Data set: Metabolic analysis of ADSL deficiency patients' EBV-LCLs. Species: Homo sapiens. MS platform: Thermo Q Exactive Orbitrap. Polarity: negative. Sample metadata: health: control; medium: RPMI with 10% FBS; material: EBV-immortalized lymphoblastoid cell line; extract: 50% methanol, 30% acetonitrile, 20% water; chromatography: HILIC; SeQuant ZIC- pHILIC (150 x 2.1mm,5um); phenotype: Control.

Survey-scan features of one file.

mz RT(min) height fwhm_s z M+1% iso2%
91.022 19.17 1.7e6 17 - - -
121.030 19.21 7.6e5 18 - - -
94.993 19.26 1.0e6 6 - - -
84.009 19.28 7.9e5 23 - - -
94.981 19.34 4.8e6 22 - - -
116.929 19.40 1.4e6 55 - - -
90.971 19.45 2.1e6 15 - - -
194.906 19.49 1.4e6 77 - - -
87.045 19.53 1.1e6 36 - - -
121.030 19.57 7.9e5 8 - - -
94.993 19.64 1.1e6 19 - - -
91.022 19.75 1.6e6 10 - - -
94.981 19.85 4.9e6 27 - - -
90.971 19.87 2.2e6 19 - - -
91.022 19.92 1.6e6 11 - - -
116.929 19.92 1.4e6 55 - - -
89.025 20.02 1.1e6 341 - - -
93.035 20.06 2.6e6 22 - - -
87.045 20.13 1.1e6 24 - - -
121.030 20.15 7.6e5 70 - - -
91.022 20.23 1.5e6 5 - - -
91.022 20.32 1.6e6 14 - - -
94.981 20.41 4.7e6 14 - - -
94.993 20.41 1.3e6 56 - - -
87.045 20.49 1.1e6 6 - - -
90.971 20.51 2.3e6 27 - - -
94.981 20.56 4.6e6 4 - - -
90.971 20.58 2.3e6 6 - - -
94.981 20.62 4.6e6 5 - - -
87.045 20.64 1.1e6 9 - - -
87.045 20.73 1.0e6 8 - - -
169.098 20.75 1.1e6 45 - - -
94.981 20.79 4.6e6 8 - - -
90.971 20.81 2.2e6 42 - - -
94.981 21.09 5.0e6 54 - - -
91.022 21.09 1.7e6 18 - - -
194.906 21.15 1.5e6 31 - - -
94.993 21.17 8.6e5 18 - - -
91.022 21.24 1.7e6 11 - - -
121.030 21.24 7.8e5 32 - - -
93.035 21.26 2.9e6 59 - - -
94.993 21.34 7.2e5 29 - - -
84.009 21.39 7.5e5 6 - - -
91.022 21.41 1.7e6 9 - - -
84.009 21.47 7.8e5 9 - - -
121.030 21.47 7.7e5 13 - - -
144.975 21.58 7.6e5 6 - - -
87.045 21.60 1.2e6 69 - - -
102.056 21.60 7.5e5 231 - - -
144.975 21.71 7.8e5 28 - - -
94.981 21.86 4.5e6 8 - - -
84.009 21.86 8.2e5 10 - - -
87.045 22.01 1.2e6 52 - - -
84.009 22.05 8.6e5 9 - - -
138.020 22.09 8.4e5 151 - - -
93.035 22.11 3.3e6 68 - - -
91.022 22.11 1.7e6 28 - - -
194.906 22.13 1.8e6 6 - - -
116.929 22.13 1.6e6 6 - - -
144.975 22.24 7.2e5 18 - - -
94.981 22.26 4.6e6 9 - - -
91.022 22.32 1.7e6 22 - - -
116.929 22.39 4.9e6 5 - - -
194.906 22.39 2.3e6 5 - - -
84.009 22.41 8.7e5 20 - - -
121.030 22.54 8.1e5 33 - - -
84.009 23.00 9.4e5 10 - - -
138.020 23.09 8.0e5 20 - - -
94.981 23.11 4.8e6 52 - - -
87.045 23.15 1.2e6 20 - - -
105.936 23.15 9.2e5 134 - - -
84.009 23.17 9.2e5 9 - - -
84.009 23.30 8.7e5 30 - - -
93.035 23.32 3.4e6 56 - - -
194.906 23.32 1.2e6 5 - - -
87.045 23.36 1.2e6 15 - - -
93.035 23.49 3.4e6 13 - - -
138.020 23.49 8.5e5 28 - - -
87.045 23.55 1.2e6 9 - - -
105.936 23.62 8.4e5 25 - - -
94.981 23.64 4.7e6 18 - - -
91.022 23.72 1.8e6 48 - - -
105.936 23.74 7.8e5 5 - - -
84.009 23.83 9.4e5 14 - - -
105.936 23.87 7.9e5 14 - - -
87.045 23.94 1.2e6 39 - - -
121.030 23.98 8.4e5 55 - - -
105.936 24.11 7.6e5 12 - - -
91.022 24.21 1.7e6 25 - - -
94.981 24.27 4.8e6 43 - - -
105.936 24.27 8.2e5 15 - - -
91.022 24.42 1.6e6 6 - - -
121.030 24.53 8.0e5 23 - - -
121.030 24.68 7.8e5 24 - - -
87.045 24.74 1.3e6 30 - - -
91.022 24.89 1.7e6 20 - - -
